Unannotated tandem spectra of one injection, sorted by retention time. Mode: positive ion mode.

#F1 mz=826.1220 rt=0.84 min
mz,intensity
146.059,5
188.070,42
189.073,5
205.098,10
622.028,100
623.033,15
624.041,3

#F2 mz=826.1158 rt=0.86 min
mz,intensity
146.059,3
188.070,39
189.073,5
205.096,10
540.006,2
622.029,100
623.034,14

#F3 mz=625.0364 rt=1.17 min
mz,intensity
393.971,5
413.978,4
415.970,3
455.988,5
475.994,4
477.987,6
478.990,2
540.006,16
541.006,4
558.014,5
622.029,100
623.033,37

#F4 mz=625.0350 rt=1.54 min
mz,intensity
331.952,3
393.972,4
413.977,3
415.971,3
455.986,3
475.993,5
477.988,7
540.006,16
541.008,3
558.016,6
622.030,100
623.032,34

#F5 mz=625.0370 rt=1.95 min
mz,intensity
331.954,2
393.971,5
413.974,3
415.972,2
455.987,4
475.992,4
477.990,6
540.006,16
541.008,4
558.017,6
622.029,100
623.032,35

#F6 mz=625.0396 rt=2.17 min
mz,intensity
331.952,2
393.971,4
413.981,3
415.973,2
455.987,4
475.994,4
477.989,7
540.007,14
541.007,4
558.018,5
622.029,100
623.032,37

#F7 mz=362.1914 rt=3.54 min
mz,intensity
137.060,98
161.049,66
167.022,77
208.063,86
208.964,75
229.079,70
233.086,100
241.070,71
297.127,66

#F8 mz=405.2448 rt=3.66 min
mz,intensity
163.044,4
177.111,3
207.062,5
240.125,3
247.085,4
251.076,10
277.096,8
337.211,4
347.141,3
403.219,5
403.709,3
405.245,100

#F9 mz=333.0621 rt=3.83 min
mz,intensity
182.096,4
185.104,4
198.080,9
199.120,4
212.094,14
213.064,6
213.101,26
214.105,8
225.072,11
226.073,52
227.077,12
227.116,13
229.097,8
239.084,6
240.088,23
241.097,100
242.101,16
243.105,4
255.114,21
256.114,8
283.106,22
333.066,5

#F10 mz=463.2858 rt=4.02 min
mz,intensity
157.102,5
203.078,8
225.042,5
288.159,11
331.202,5
333.223,5
463.292,100

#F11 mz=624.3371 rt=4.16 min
mz,intensity
331.951,2
393.970,4
413.977,2
415.974,3
455.986,3
475.994,4
477.989,6
540.005,15
541.005,2
558.015,5
622.028,100

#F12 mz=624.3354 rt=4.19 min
mz,intensity
331.952,2
393.969,4
413.976,2
455.988,3
475.994,4
477.989,6
540.005,15
541.008,2
558.017,5
622.029,100

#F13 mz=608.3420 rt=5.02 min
mz,intensity
149.131,8
161.134,8
175.148,6
187.151,7
201.158,8
215.179,8
229.159,6
299.137,46
300.140,12
301.138,7
321.258,9
339.271,13
406.210,8
414.299,33
415.295,9
480.250,100
481.182,8
481.251,71
482.255,25
547.346,5
605.335,11
606.337,11

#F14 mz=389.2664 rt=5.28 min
mz,intensity
95.048,9
121.061,16
123.079,27
125.022,10
133.103,7
141.054,13
145.097,7
147.044,15
149.058,27
151.074,36
167.069,76
169.051,40
169.085,32
177.053,11
193.050,43
195.065,100
221.043,22
223.058,37
229.108,9
230.109,13
232.124,9
239.050,8

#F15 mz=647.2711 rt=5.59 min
mz,intensity
115.039,5
190.086,8
205.097,6
217.100,4
241.095,3
255.111,6
283.102,5
285.115,3
286.137,5
287.131,4
299.065,3
299.139,100
300.146,17
301.120,11
327.134,14
331.127,4
383.145,3
413.173,5
441.161,12
443.177,10
515.224,4
647.267,16

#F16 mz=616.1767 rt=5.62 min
mz,intensity
299.137,4
313.144,3
523.292,4
555.159,5
557.077,3
557.164,44
558.162,19
559.166,5
614.181,8
616.177,100

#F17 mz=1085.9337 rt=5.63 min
mz,intensity
120.081,37
126.056,8
129.098,12
136.074,41
141.068,8
141.102,19
169.098,16
201.120,8
216.097,16
217.094,10
230.115,14
234.124,8
247.144,9
270.143,12
288.155,100
289.158,18
312.154,9
398.205,9
416.217,15
440.213,20
574.284,10
606.283,9

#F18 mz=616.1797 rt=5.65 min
mz,intensity
225.102,8
304.105,6
313.155,72
314.101,6
314.160,11
315.160,12
321.211,7
342.897,6
539.991,6
557.161,54
558.168,23
560.168,7
616.174,100

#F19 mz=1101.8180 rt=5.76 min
mz,intensity
120.078,45
129.102,36
130.047,20
136.075,53
147.077,36
169.096,16
216.097,20
219.150,23
229.117,12
230.113,24
247.142,15
248.123,82
249.127,16
270.144,27
376.185,13
398.201,38
416.212,100
417.215,32
418.214,12
440.216,40
544.270,14
792.432,14

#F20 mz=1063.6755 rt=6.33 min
mz,intensity
104.107,19
184.073,41
185.076,2
502.330,5
520.340,100
521.344,26
522.347,5
526.330,4
542.323,3
544.340,95
545.343,26
546.346,5
1063.670,28

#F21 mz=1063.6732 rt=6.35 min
mz,intensity
104.107,23
184.074,50
185.077,3
502.332,5
520.341,100
521.344,26
522.346,4
526.332,5
542.323,3
544.341,95
545.344,27
546.346,5
1063.666,25

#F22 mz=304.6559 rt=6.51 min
mz,intensity
91.057,12
104.108,16
112.994,12
118.919,12
125.002,19
131.006,12
149.013,10
154.941,13
162.947,20
167.047,7
172.935,7
172.956,14
180.960,16
184.074,100
190.962,28
198.974,26
210.965,13
216.976,49
228.980,26
246.993,10
258.040,8
269.111,8

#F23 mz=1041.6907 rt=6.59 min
mz,intensity
104.107,25
184.074,50
185.077,2
478.333,6
496.342,100
497.346,23
498.347,4
518.324,5
528.348,4
544.342,2
546.358,93
547.361,26
548.366,4
1041.691,13

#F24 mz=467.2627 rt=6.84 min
mz,intensity
119.086,3
135.116,2
145.100,2
147.116,2
149.132,2
152.077,3
155.010,2
163.116,3
167.079,2
184.075,3
185.137,2
292.300,7
293.304,4
310.309,2
347.185,2
371.303,2
372.292,2
393.190,2
411.199,6
429.291,2
465.246,11
467.264,100

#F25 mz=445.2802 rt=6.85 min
mz,intensity
121.062,10
123.080,19
125.025,12
141.054,20
149.059,39
150.061,9
151.075,32
167.070,68
168.074,12
169.050,44
169.084,10
177.056,11
179.073,10
193.051,27
195.065,100
197.080,10
213.074,13
221.044,16
223.060,53
239.053,10
241.069,15
337.203,15

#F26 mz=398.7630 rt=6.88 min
mz,intensity
82.060,5
86.097,14
107.089,11
124.998,15
132.077,7
133.099,7
135.115,8
161.136,5
163.016,20
184.073,31
197.087,5
216.979,5
257.105,9
258.112,6
313.205,12
319.193,41
320.193,5
331.213,19
335.197,5
337.204,100
338.208,9
355.206,15

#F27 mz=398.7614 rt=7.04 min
mz,intensity
87.106,5
95.084,9
109.101,5
119.087,4
125.000,12
163.016,18
164.018,7
165.007,7
181.027,7
184.074,30
262.250,6
264.269,13
313.204,16
319.189,25
320.197,8
331.216,19
332.222,5
337.205,100
338.208,22
341.210,4
355.210,12
356.220,7

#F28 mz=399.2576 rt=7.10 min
mz,intensity
84.084,4
125.000,13
133.969,6
148.962,5
163.015,27
166.063,4
184.072,48
193.072,4
216.974,8
264.272,5
281.127,4
287.945,4
313.206,7
319.136,4
319.195,24
320.199,15
331.215,17
337.207,100
338.212,25
340.217,4
349.223,4
355.210,16

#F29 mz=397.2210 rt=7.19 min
mz,intensity
86.093,6
124.997,10
163.016,21
181.029,6
183.025,4
184.074,52
185.075,7
215.098,4
216.980,14
235.090,4
262.260,4
264.268,8
265.274,5
267.124,10
313.126,17
319.197,22
320.196,4
331.216,15
337.206,100
338.211,14
355.217,10
397.220,59

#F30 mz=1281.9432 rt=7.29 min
mz,intensity
104.109,5
184.074,100
185.076,6
524.373,39
525.378,13
758.574,29
759.579,13
760.584,3
780.558,4
781.557,2
1281.942,5

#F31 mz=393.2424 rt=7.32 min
mz,intensity
86.100,7
95.086,4
97.093,4
98.982,17
108.086,4
124.999,8
149.025,8
155.010,27
184.074,100
185.079,5
210.048,3
236.240,9
240.032,4
262.232,4
262.254,13
264.271,33
265.897,3
328.960,3
341.356,4

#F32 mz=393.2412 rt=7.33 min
mz,intensity
86.098,4
95.082,3
98.985,46
109.101,6
125.000,15
149.022,5
155.011,41
184.073,100
185.076,9
190.965,6
236.244,6
262.254,7
264.270,28
337.209,3

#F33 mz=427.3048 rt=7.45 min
mz,intensity
108.057,5
118.904,5
163.013,9
164.971,6
184.073,15
189.012,5
216.975,9
256.006,6
264.273,9
311.298,5
337.205,9
417.314,5
427.306,100

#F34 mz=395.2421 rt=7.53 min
mz,intensity
124.998,10
155.011,3
169.054,4
184.072,72
187.113,3
222.040,3
225.045,4
231.083,3
236.238,9
264.269,27
265.275,10
267.122,3
317.173,5
335.184,5
337.205,10
395.241,100

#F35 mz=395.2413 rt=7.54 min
mz,intensity
124.998,7
155.008,4
175.148,2
184.040,2
184.073,37
185.075,5
195.127,2
236.231,5
262.255,3
263.259,2
264.269,12
265.274,4
285.167,2
303.190,7
317.175,3
319.190,3
325.208,2
337.206,4
339.186,3
340.359,2
393.224,3
395.241,100

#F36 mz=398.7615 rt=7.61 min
mz,intensity
86.082,4
86.097,7
97.100,4
125.000,17
163.014,19
184.072,49
185.083,5
216.978,6
239.097,4
262.256,4
264.271,9
265.266,4
283.262,4
295.192,4
313.207,14
319.195,22
320.201,6
331.208,11
337.205,100
338.211,24
355.214,17
360.225,5

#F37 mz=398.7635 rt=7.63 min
mz,intensity
86.097,5
124.999,14
163.017,15
181.028,6
184.071,29
226.040,3
250.242,4
257.109,4
262.251,7
264.265,8
281.150,3
295.201,3
313.207,10
319.196,27
320.200,5
331.214,15
332.218,4
337.147,5
337.205,100
338.213,18
339.204,4
355.220,14

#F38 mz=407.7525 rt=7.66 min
mz,intensity
86.098,6
125.000,21
130.999,9
143.002,4
163.016,12
170.993,4
174.991,7
176.985,5
184.074,100
184.998,4
185.017,4
185.078,5
189.009,6
199.032,4
201.025,4
240.105,4
262.259,8
264.268,19
265.270,6
333.152,6
334.165,4
335.166,8

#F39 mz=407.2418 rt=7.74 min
mz,intensity
86.095,6
102.091,4
104.108,4
124.999,21
157.016,6
163.015,14
171.030,6
174.989,4
181.025,6
183.029,4
184.073,97
185.075,5
189.008,8
191.004,7
262.254,11
264.269,30
265.270,6
334.167,4
335.172,6
336.156,4
351.176,5
407.240,100

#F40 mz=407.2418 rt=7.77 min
mz,intensity
98.103,4
125.001,25
143.005,5
149.012,5
158.989,5
163.017,8
174.992,4
181.029,7
183.045,5
184.074,100
185.001,4
185.074,8
191.008,4
214.011,4
240.106,5
262.249,7
264.272,25
265.273,8
331.212,5
335.171,9
337.154,5
407.241,45

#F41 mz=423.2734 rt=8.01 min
mz,intensity
135.123,2
181.016,3
184.075,16
185.007,3
190.974,3
195.069,3
197.014,3
209.043,3
216.978,3
226.050,3
258.000,3
291.224,4
345.205,3
367.207,8
421.255,6
423.272,100

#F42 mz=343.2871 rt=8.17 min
mz,intensity
125.001,27
166.062,5
184.074,100
185.076,15
202.053,5
256.254,4
264.268,53
265.267,7
341.406,5

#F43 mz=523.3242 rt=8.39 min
mz,intensity
104.108,10
109.101,4
133.106,5
180.982,4
184.073,77
185.080,4
195.074,4
205.135,5
258.113,4
260.001,4
265.121,4
274.003,4
279.158,4
393.192,4
465.255,7
467.259,5
468.272,6
521.313,19
523.328,100

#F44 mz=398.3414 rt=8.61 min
mz,intensity
82.068,4
86.092,4
125.001,10
175.015,5
184.073,100
185.074,7
250.255,6
251.259,4
262.256,21
263.258,6
264.270,9
265.272,13
337.206,4

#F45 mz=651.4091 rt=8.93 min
mz,intensity
143.118,3
184.075,21
264.275,3
422.018,3
539.292,3
593.341,4
595.344,11
649.395,14
651.411,100

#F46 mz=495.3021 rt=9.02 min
mz,intensity
184.075,16
493.366,3
495.301,100

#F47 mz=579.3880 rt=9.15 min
mz,intensity
86.096,3
127.002,2
135.115,2
165.088,3
184.073,6
195.144,2
283.262,5
297.283,3
465.246,5
467.266,10
468.258,3
577.375,13
579.388,100

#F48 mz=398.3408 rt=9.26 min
mz,intensity
124.997,7
184.073,100
250.253,15
262.252,19
264.271,26
265.270,6
303.284,7
304.098,5
379.306,5

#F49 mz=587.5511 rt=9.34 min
mz,intensity
104.109,2
105.111,2
183.066,2
184.073,3
240.116,2
271.123,2
283.258,2
286.128,3
299.138,7
300.101,2
300.141,5
475.983,3
557.934,2
558.008,6
584.415,3
585.419,3
586.047,3
587.546,100

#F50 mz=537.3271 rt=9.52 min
mz,intensity
195.023,3
253.042,85
254.047,8
271.055,6
281.297,9
282.278,60
283.285,9
284.288,6
299.304,5
309.103,100
310.108,19
311.292,6
327.115,5
363.170,3
365.167,66
366.173,18
367.172,4
421.219,3
477.293,3
497.265,3
499.277,16
535.409,6

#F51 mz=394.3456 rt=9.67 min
mz,intensity
121.101,3
125.000,7
134.097,15
135.099,7
149.024,9
150.026,4
184.073,78
185.076,4
223.096,3
236.232,3
262.254,10
264.268,25
265.263,7
282.231,4
322.253,8
323.263,7
332.233,4
394.348,100

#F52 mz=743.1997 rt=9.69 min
mz,intensity
149.045,3
167.055,13
184.073,100
185.076,3
225.042,7
239.093,9
281.051,5
285.008,3
299.062,27
300.062,7
301.057,5
313.269,3
344.976,5
355.074,3
359.029,12
360.031,3
361.026,2
415.036,5
429.088,3
599.503,4
600.507,3
603.528,3

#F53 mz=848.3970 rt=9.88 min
mz,intensity
125.006,5
133.076,7
145.065,8
147.045,23
149.044,5
177.114,5
184.073,100
185.076,11
189.090,6
191.072,13
251.069,6
279.124,8
285.025,6
299.056,8
355.070,9
657.360,10
845.573,5
848.392,16

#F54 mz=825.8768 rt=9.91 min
mz,intensity
95.016,3
146.978,5
147.048,10
165.053,3
166.083,3
177.110,6
184.074,100
185.074,8
189.095,4
203.175,3
299.062,3
309.192,4
640.613,3
825.880,12

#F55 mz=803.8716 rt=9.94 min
mz,intensity
86.099,3
146.981,12
147.047,3
184.072,100
185.074,4
186.079,3
599.512,2
601.526,4
621.410,2
621.483,7
622.491,6
623.496,11
624.499,4
745.469,4
745.537,2
747.497,7
803.866,11

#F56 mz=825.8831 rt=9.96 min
mz,intensity
91.055,4
144.080,5
145.067,6
147.048,11
175.099,5
184.074,100
185.081,11
189.092,5
209.058,5
264.268,5
283.262,6
647.499,5
825.884,11

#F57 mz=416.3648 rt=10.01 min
mz,intensity
122.067,5
123.080,6
137.061,2
150.067,21
151.035,3
151.075,100
152.079,16
153.053,3
164.080,2
174.101,4
177.090,5
191.107,41
192.107,4
205.124,4
369.263,2
416.364,19

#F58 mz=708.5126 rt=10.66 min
mz,intensity
111.118,3
383.137,4
439.202,20
440.212,3
495.266,98
496.172,3
496.269,29
497.272,8
551.223,3
551.328,100
552.337,40
553.339,7
607.391,73
608.394,28
609.412,8
639.501,10
663.453,57
664.458,28
665.470,9

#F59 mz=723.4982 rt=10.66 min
mz,intensity
184.070,5
383.141,4
439.202,8
440.216,2
495.162,2
495.268,39
496.267,7
497.262,2
551.329,41
552.333,12
553.328,4
607.394,26
608.381,5
608.419,4
609.403,3
663.456,14
664.454,6
685.316,5
685.441,100
686.444,24

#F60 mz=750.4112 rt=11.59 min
mz,intensity
87.044,5
184.074,6
367.206,5
369.119,4
693.372,5
709.381,100
710.390,31
711.383,32
712.334,5
712.384,14
713.347,4

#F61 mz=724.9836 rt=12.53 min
mz,intensity
475.076,4
564.778,4
582.023,17
602.036,14
622.032,14
637.958,9
639.951,4
663.944,4
681.967,23
683.961,25
684.953,5
685.952,5
701.834,7
701.965,100
702.964,11
703.967,54
704.939,5
704.984,7
711.964,19
712.963,6
713.960,8
724.983,6

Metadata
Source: Homo sapiens
MS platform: maXis
Run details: material: plasma
Title: S aureus infection biomarkers
Accession: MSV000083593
